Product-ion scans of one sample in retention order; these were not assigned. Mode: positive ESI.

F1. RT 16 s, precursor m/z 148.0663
67.0602[44];84.0493[999];84.0854[800];85.0335[44];85.0533[54];85.0895[57]

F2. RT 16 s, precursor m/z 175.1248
70.0703[999];84.0861[67];98.0634[119];113.0761[138];114.0794[44];116.0749[163];130.1002[211];141.0712[55];159.0777[54]

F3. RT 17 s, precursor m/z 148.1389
84.0493[687];84.0857[999];85.0902[92];86.9969[140];96.9936[44];100.0286[55];100.1163[70];105.0075[108];123.0176[70];128.0243[66];148.1377[399]

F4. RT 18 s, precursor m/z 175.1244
70.0710[999];84.0490[54];84.0844[83];84.9648[159];86.9975[101];87.0505[52];98.0629[125];100.0265[58];101.0097[67];105.0098[74];113.0138[54];113.0754[67];116.0736[317];119.0227[56];123.0185[63];130.0999[178];131.0247[63];149.0141[59]

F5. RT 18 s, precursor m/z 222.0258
98.9829[78];102.0122[73];108.9663[152];126.9769[174];135.0043[80];144.9871[455];145.9876[115];146.9851[75];149.0160[77];153.0150[125];154.9727[128];162.9971[999];163.9976[222];164.9944[187];171.0277[138];172.9807[116];181.0094[100];189.0377[201];190.9905[339];200.9765[106];218.9850[289];219.9875[157]

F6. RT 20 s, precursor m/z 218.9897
84.0855[255];84.9643[394];101.0123[626];119.0231[735];126.9762[325];129.0063[620];131.0036[251];131.0224[240];135.0014[193];143.0229[319];144.9866[485];147.0177[907];149.0155[231];154.9718[205];161.0317[231];162.9975[999];163.9984[234];164.9958[439];190.9914[629];192.9895[259];200.9761[296];218.9867[597]

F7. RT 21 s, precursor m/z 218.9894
84.9637[397];101.0127[629];113.0119[363];116.0742[203];119.0226[796];126.9765[283];129.0069[618];131.0065[221];131.0223[463];135.0013[246];143.0229[434];144.9861[237];147.0172[913];149.0158[213];161.0342[223];162.9968[999];164.9945[327];182.9683[192];190.9918[497];192.9898[189];200.1299[208];218.9864[542]

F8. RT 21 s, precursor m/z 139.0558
66.0386[73];68.0551[42];68.9874[42];81.0511[52];82.0428[57];93.0490[999];94.0448[41];95.0644[121];105.0073[134];110.0388[109];118.9263[48];119.0395[182];120.0434[66];121.0433[660];137.0495[179];139.0535[105]

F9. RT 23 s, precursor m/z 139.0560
66.0392[57];86.9979[41];92.0281[46];93.0490[999];94.0477[52];95.0640[222];96.0722[73];98.9787[76];105.0063[79];105.0475[51];110.0398[134];119.0385[171];121.0432[628];137.0495[385];139.0528[120]

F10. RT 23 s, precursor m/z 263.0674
84.0860[125];98.9804[182];101.0121[219];119.0222[321];129.0073[315];131.0230[218];143.0222[235];144.9861[203];145.0371[134];147.0175[456];154.9713[264];155.0223[287];161.0314[194];162.9965[445];171.0173[137];172.9822[340];173.0313[416];185.0329[183];190.9914[999];192.9898[208];200.9763[203];218.9860[658]

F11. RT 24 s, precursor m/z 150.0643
61.0179[179];68.9872[329];82.0188[97];84.0496[550];85.0516[67];86.9973[929];87.9977[128];88.9949[101];96.9932[253];100.0283[226];102.0618[89];105.0074[999];106.0081[166];110.0117[322];118.0395[119];123.0174[353];124.0186[104];128.0232[739];129.0249[82];133.0376[99];135.0335[98];146.0334[295]

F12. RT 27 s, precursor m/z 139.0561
82.0442[58];93.0489[999];94.0474[70];95.0628[87];110.0392[254];119.0391[333];120.0409[68];121.0432[624];137.0496[435];139.0542[99]

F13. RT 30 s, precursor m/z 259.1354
84.0493[153];84.0853[999];84.9653[84];85.0902[89];86.0997[284];110.0741[99];114.0574[126];122.1016[99];130.0546[191];130.0875[153];131.0248[97];132.1053[223];142.0538[132];144.0526[130];151.1273[99];152.0730[98];156.9786[96];162.0639[195];168.1054[165];170.0848[135];195.1159[715];213.1255[455]

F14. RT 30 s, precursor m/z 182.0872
77.0436[51];91.0586[999];92.0615[53];95.0534[450];105.0490[149];107.0533[225];118.0685[61];119.0527[505];120.0574[48];123.0479[450];136.0792[594];147.0468[73]

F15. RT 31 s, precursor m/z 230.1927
70.0691[71];84.0858[120];86.1016[138];100.0797[999];110.0740[96];114.0962[81];116.0775[76];117.0084[60];130.0901[160];132.1038[79];138.0941[59];142.0916[133];149.0316[62];159.0148[123];177.0250[65];187.0137[105];188.0151[75];196.0600[77];205.0209[154];213.1640[102];228.1472[91];230.1890[123]

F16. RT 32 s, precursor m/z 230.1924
70.0713[89];72.0848[97];84.0486[57];84.0843[78];86.1018[149];100.0801[999];101.0828[86];105.0087[110];112.0563[107];114.0595[66];114.0954[189];119.0244[58];130.0954[96];133.0362[66];137.1055[66];142.0880[164];177.0255[59];184.1348[56];187.0092[83];189.0124[66];196.0622[68];205.0243[82]

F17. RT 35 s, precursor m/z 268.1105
84.0487[46];84.0858[180];86.1011[72];95.0629[46];98.9797[56];110.0749[305];122.0760[51];136.0655[999];137.0492[662];137.1113[292];138.0545[60];138.1130[44];150.0608[40];152.0604[80];180.0047[65];183.0336[47];198.0147[55];220.1566[49];221.1659[186];234.9486[43];266.1909[147]

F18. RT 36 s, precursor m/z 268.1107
84.0862[55];98.0631[40];110.0743[280];121.0695[53];135.0372[52];136.0654[999];137.0471[206];137.1104[310];150.0567[43];152.0629[42];165.0577[43];178.1339[42];198.0156[56];221.1671[179];266.1905[135]

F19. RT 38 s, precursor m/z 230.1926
70.0700[88];84.0474[45];84.0850[139];86.1005[46];100.0796[999];110.0749[88];114.0950[174];129.1063[74];130.0897[43];142.0920[81];184.0202[50];196.0626[43];213.1623[45]

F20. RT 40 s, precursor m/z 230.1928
72.0494[54];72.0851[68];84.0497[41];84.0852[139];86.1016[75];100.0797[999];101.0818[53];110.0748[110];112.1170[53];114.0960[85];116.0749[44];129.1074[42];130.0896[45];142.0905[62];162.0557[42];213.1588[50];230.1889[169]

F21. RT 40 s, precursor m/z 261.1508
84.0488[162];84.0854[999];85.0884[88];86.1019[571];87.1041[61];102.0595[59];114.0578[79];129.1053[88];130.0529[250];130.0903[287];132.1065[139];142.0522[93];146.0282[62];147.0835[95];147.1141[85];148.0616[137];168.1053[64];170.0826[90];195.1180[186];213.1251[343];246.0898[84];259.1340[80]

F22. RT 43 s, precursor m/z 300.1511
72.0868[51];84.0847[99];93.0745[67];110.0751[61];112.0810[65];113.0752[55];121.0687[999];122.0739[67];129.1051[66];130.0869[83];136.0691[67];149.0107[51];150.0939[444];156.0606[52];156.0794[62];162.0592[159];166.0751[85];238.0045[148];256.0143[65];282.1370[193]

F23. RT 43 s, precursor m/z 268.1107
110.0752[95];136.0650[999];137.0492[207];137.1104[102];198.0160[49];221.1670[144];266.1896[68]

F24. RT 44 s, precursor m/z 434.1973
84.0861[445];86.1018[434];110.0744[294];127.0878[722];129.1023[272];130.0887[318];143.1210[255];147.1147[392];157.1406[299];169.0995[999];198.1594[250];201.0755[697];246.0342[327];272.1333[261];289.0919[351];289.1746[453];306.1381[266];323.1576[672];375.1593[307];392.1796[618];393.1780[247];416.1797[376]

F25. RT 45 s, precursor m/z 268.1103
110.0759[44];136.0655[999];137.0498[142];137.1109[54];152.0578[46];221.1671[128]

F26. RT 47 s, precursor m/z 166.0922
79.0586[42];91.0582[61];93.0739[67];95.0536[41];103.0582[811];104.0617[51];105.0488[128];120.0844[999];121.0880[50]

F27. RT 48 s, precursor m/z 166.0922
77.0437[40];79.0591[48];91.0587[63];93.0743[65];95.0533[45];103.0582[719];105.0487[109];120.0843[999];121.0874[52]

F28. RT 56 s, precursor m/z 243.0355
84.0493[89];86.1009[110];110.0757[138];116.0538[150];120.0844[140];129.1067[116];130.0914[108];134.0625[255];144.0494[105];150.0593[98];162.0585[999];163.0610[124];172.0117[90];188.0394[90];190.0190[192];199.0427[117];200.0040[98];208.0309[285];219.9941[97];226.0374[124];236.0262[114];238.0054[124]

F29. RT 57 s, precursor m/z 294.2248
72.0853[68];84.0846[53];107.0529[354];120.0840[161];130.0534[51];149.0634[104];162.0593[50];206.1200[999];207.1233[108];223.0321[41];252.0100[67];270.0218[94];277.1950[110]

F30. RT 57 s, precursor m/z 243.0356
84.0848[103];86.1016[126];110.0755[104];116.0527[96];120.0843[97];130.0883[148];133.0545[66];134.0628[258];144.0488[94];150.0601[94];158.0965[66];162.0586[999];163.0606[155];172.0108[168];190.0204[135];199.0443[69];200.0024[96];208.0346[360];218.0110[75];226.0409[184];236.0250[103];238.0054[86]

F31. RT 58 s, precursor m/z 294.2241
72.0867[82];100.0795[51];107.0534[421];112.1154[41];120.0841[93];136.0804[61];149.0623[96];206.1204[999];207.1227[142];252.0119[51];270.0211[65];277.1922[59]

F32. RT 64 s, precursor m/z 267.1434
84.0499[123];84.0860[70];86.1012[62];103.0588[105];110.0746[72];120.0850[999];121.0871[57];123.0498[66];130.0910[49];135.0336[77];136.0753[105];136.9368[67];137.1115[58];150.0584[63];152.0595[221];166.0880[98];181.0640[51];198.0165[61];234.9540[70]

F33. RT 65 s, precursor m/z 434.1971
112.0427[205];112.1164[192];127.0900[495];159.0613[176];169.1000[999];183.1148[187];200.0882[118];201.0728[833];202.0727[108];215.0887[106];235.0580[224];240.1717[203];257.1994[257];272.1441[281];289.1680[123];306.1331[233];323.1600[360];347.1568[135];374.1693[148];392.1825[426];416.1787[295];417.1639[117]

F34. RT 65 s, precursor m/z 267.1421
84.0838[87];95.0523[84];98.9794[65];103.0586[167];112.0921[65];116.0726[54];120.0488[75];120.0843[999];121.0884[85];123.0469[86];136.0668[53];136.9318[49];137.0495[110];149.0126[54];152.0611[235];166.0877[51];175.1246[62];177.0607[67];198.0172[78];234.9599[56]

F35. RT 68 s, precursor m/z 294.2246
72.0861[82];107.0533[358];120.0831[53];149.0633[88];206.1201[999];207.1231[105];277.1934[83]

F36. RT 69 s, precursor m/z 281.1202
84.0868[122];103.0583[166];110.0747[87];120.0848[999];121.0847[105];129.1062[91];130.0899[119];136.0776[66];147.1189[62];151.1249[175];165.0596[67];219.1905[59];232.9290[56];235.1801[227];236.1805[53];263.9037[115]

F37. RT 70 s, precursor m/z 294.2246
72.0861[59];107.0530[381];120.0842[55];149.0639[69];206.1200[999];207.1241[107];277.1949[89]

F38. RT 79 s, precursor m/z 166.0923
79.0603[55];84.9639[575];91.0585[116];93.0757[79];95.0527[67];102.9741[94];103.0577[791];104.0593[53];105.0481[155];117.0599[49];120.0845[999];121.0892[68];128.0524[64];133.9830[133];134.9459[54];142.9890[156]

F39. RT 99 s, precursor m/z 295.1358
84.0482[73];86.1015[46];103.0588[63];107.0525[202];120.0846[999];121.0902[48];130.0897[44];148.0653[50];149.0644[103];206.1199[445];207.1220[105];223.0105[50];277.1949[47]

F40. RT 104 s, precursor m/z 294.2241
70.0711[88];72.0861[89];102.0598[65];103.0590[91];105.0505[78];107.0518[197];120.0843[999];121.0826[79];130.0678[57];130.0926[82];132.0847[58];146.0651[67];159.0937[66];162.0554[55];185.9861[66];200.9583[57];203.9974[124];206.1205[562];222.0104[202];240.0179[94]

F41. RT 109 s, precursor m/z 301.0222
86.1009[82];107.0641[113];108.0718[213];132.1060[52];146.0176[55];169.0650[82];185.0842[306];186.0914[999];187.1000[65];204.0325[95];206.0315[55];218.0777[53];221.0619[540];222.0656[64];223.0578[160];223.1106[54];230.9322[113];263.9012[63]

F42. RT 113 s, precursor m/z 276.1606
84.0842[79];84.9640[53];86.1009[125];110.0774[55];132.1069[60];143.1221[103];169.9381[82];183.9141[51];189.1263[49];198.9331[208];216.9407[159];234.9530[999];235.9531[94];252.9652[344]

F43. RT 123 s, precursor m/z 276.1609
84.0834[64];86.1020[68];110.0759[56];130.0898[52];132.1058[76];136.0814[63];143.1202[122];168.9268[56];169.9366[58];198.9325[93];213.9242[88];216.9451[158];234.9549[999];235.9532[65];236.9560[69];248.9392[52];252.9639[160];257.9680[52]

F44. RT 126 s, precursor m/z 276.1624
84.0863[70];84.9640[77];86.1019[63];110.0748[56];118.0919[53];120.0822[53];136.0764[120];168.9308[65];183.9186[52];186.9361[64];194.9139[49];198.9336[134];203.9418[51];216.9447[229];234.9551[999];235.9529[94];252.9648[152]

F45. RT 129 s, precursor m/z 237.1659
72.0865[51];84.0840[45];107.0531[999];108.0569[66];110.0745[49];120.0832[80];149.0630[63];169.9350[64];185.9284[46];201.9247[70];203.9444[48];216.9445[110];220.1361[216];234.9543[329];237.1630[42]

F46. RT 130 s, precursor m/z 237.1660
72.0868[128];84.0861[45];107.0532[999];108.0537[58];120.0847[203];149.0634[57];166.0896[51];167.9209[47];169.9347[65];183.9149[53];185.9321[54];198.9341[84];203.9412[42];213.9273[54];216.9392[70];220.1370[209];221.1340[66];234.9525[355]

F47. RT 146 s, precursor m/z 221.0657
84.0873[77];107.0647[354];108.0717[654];109.0784[59];110.0757[88];120.0861[141];146.0641[50];159.0829[117];160.0903[76];163.1242[51];170.0726[71];176.9856[79];185.0854[608];186.0922[999];187.0905[59]

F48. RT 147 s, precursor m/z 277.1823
70.0709[84];72.0839[48];84.0860[70];91.0587[203];100.0804[528];110.0753[72];116.0742[252];118.0899[382];119.0529[114];120.0865[156];121.0310[62];128.0751[50];136.0786[999];175.1221[65];198.9316[88];216.9449[115];234.9544[574];235.9527[54];236.9563[60];252.9647[136];258.1451[78];277.1833[48]

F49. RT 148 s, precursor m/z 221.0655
83.0655[41];86.1010[61];107.0649[287];108.0721[638];110.0754[86];120.0857[143];130.0690[41];130.0936[54];132.9998[47];159.0825[50];163.1254[49];168.0588[44];169.0672[59];170.0749[76];176.9841[61];185.0860[649];186.0919[999];187.0926[70];221.0628[236]

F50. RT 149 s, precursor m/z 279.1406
70.0696[65];86.1018[59];91.0600[151];100.0803[234];110.0766[89];116.0741[344];118.0881[130];119.0525[170];120.0852[133];123.0814[92];128.0743[55];130.0897[46];136.0789[999];137.0640[41];137.0839[85];151.0437[44];235.9583[43]

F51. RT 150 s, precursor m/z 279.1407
70.0708[65];84.0852[72];91.0587[217];100.0792[49];110.0732[46];116.0751[239];118.0892[42];119.0524[201];120.0856[71];123.0821[78];130.0882[42];136.0793[999];137.0830[74]

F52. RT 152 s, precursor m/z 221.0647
84.0859[87];107.0645[278];108.0719[726];120.0842[60];146.0735[41];159.0821[69];169.0653[65];170.0712[50];174.9864[44];176.9864[44];185.0853[908];186.0927[999];187.0949[48];221.0623[215]

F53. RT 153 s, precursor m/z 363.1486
84.0868[50];86.0403[115];86.1012[62];110.0757[82];129.1060[58];144.0853[46];146.0662[43];150.0599[50];156.0824[54];167.0838[41];176.0726[47];205.1005[40];232.1106[44];260.1058[362];261.1099[63];276.1062[41];278.1163[402];279.1181[48];304.0947[999];305.0994[102]

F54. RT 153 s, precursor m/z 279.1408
70.0709[94];84.0861[94];86.1003[97];91.0588[170];116.0744[209];119.0530[208];120.0860[73];129.1060[84];130.0890[68];136.0792[999];137.0812[46];147.1156[78];157.1367[42]

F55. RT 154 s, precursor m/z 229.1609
70.0716[239];72.0864[89];84.0846[149];86.1013[854];110.0749[311];116.0748[999];130.0709[51];147.1166[81];158.0925[59];175.1237[135]

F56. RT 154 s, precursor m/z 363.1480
86.0399[154];86.1012[78];110.0751[91];111.0602[42];113.0738[49];144.0831[69];150.0596[51];156.0823[46];176.0731[47];232.1098[58];260.1044[311];278.1151[521];279.1194[58];304.0946[999];305.0977[169]

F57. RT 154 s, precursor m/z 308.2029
84.0854[111];86.1019[52];102.0597[42];110.0762[115];120.0843[99];129.1055[154];130.0914[100];136.0805[48];137.1107[721];138.1143[53];147.1148[57];156.0796[54];166.0875[61];220.1839[82];221.1676[337];239.0244[50];257.0365[76];262.1963[132];264.2090[543];265.2143[113];266.1875[273];308.1993[999]

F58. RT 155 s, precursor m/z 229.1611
69.0742[51];70.0707[442];72.0875[102];84.0846[68];86.1015[755];110.0756[92];116.0740[999];129.1081[43];130.0676[52];158.0957[49];175.1219[69]

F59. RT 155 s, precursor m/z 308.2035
84.0844[147];86.1010[111];110.0745[111];110.0999[56];120.0845[90];128.1092[58];129.1073[83];130.0893[86];136.0781[87];137.1106[999];138.1147[67];175.1210[68];220.1818[145];221.1675[428];222.1720[89];222.1964[66];239.0243[77];257.0346[61];262.1944[235];264.2094[707];265.2117[70];266.1867[233]

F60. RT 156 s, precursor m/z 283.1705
70.0699[239];72.0861[107];84.0496[131];84.0860[438];86.1009[283];110.0749[175];120.0844[198];129.1059[308];130.0889[364];134.0637[107];136.0655[215];137.0629[999];141.1036[130];147.1172[270];152.0762[142];159.0952[89];160.0810[92];169.1014[132];175.1216[90];195.1156[246];231.1456[86];258.1460[96]

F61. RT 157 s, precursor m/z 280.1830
70.0701[269];72.0858[150];84.0502[301];84.0859[840];86.1008[917];91.0591[187];102.0579[193];110.0756[284];129.1061[842];130.0896[999];136.0788[563];137.0633[223];142.1264[268];147.1159[726];157.1010[121];157.1367[285];185.1680[121];187.1481[522];195.1160[230];201.1290[197];248.1618[193];258.1473[385]

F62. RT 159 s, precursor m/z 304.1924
72.0864[122];74.0666[142];84.0851[184];86.1013[339];100.0799[999];101.0766[87];102.0958[260];110.0749[201];125.0641[121];127.0915[134];129.1068[86];130.0898[127];132.1045[330];136.0787[151];137.1115[156];145.1010[407];146.0846[279];156.0753[80];173.0945[94];187.1447[95];233.1487[81];264.2112[90]

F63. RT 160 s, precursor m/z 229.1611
69.0754[64];70.0704[395];72.0851[232];84.0849[70];86.1009[670];116.0748[999];117.0784[48];120.0835[42];130.0907[42];149.0627[45]

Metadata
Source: Mus musculus
Instrument: impact
Study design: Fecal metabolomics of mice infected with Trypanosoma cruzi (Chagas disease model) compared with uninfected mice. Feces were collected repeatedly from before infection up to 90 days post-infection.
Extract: 50% methanol
Treatment: uninfected control
Latitude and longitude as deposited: 32.84 N, 117.26 W
Health: healthy
Time: day 35 post-infection
Material: feces
Method: LC-MS C18 positive ESI, maXis Impact
Infection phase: post
Keywords: Chagas, fecal, Trypanosoma cruzi
Repository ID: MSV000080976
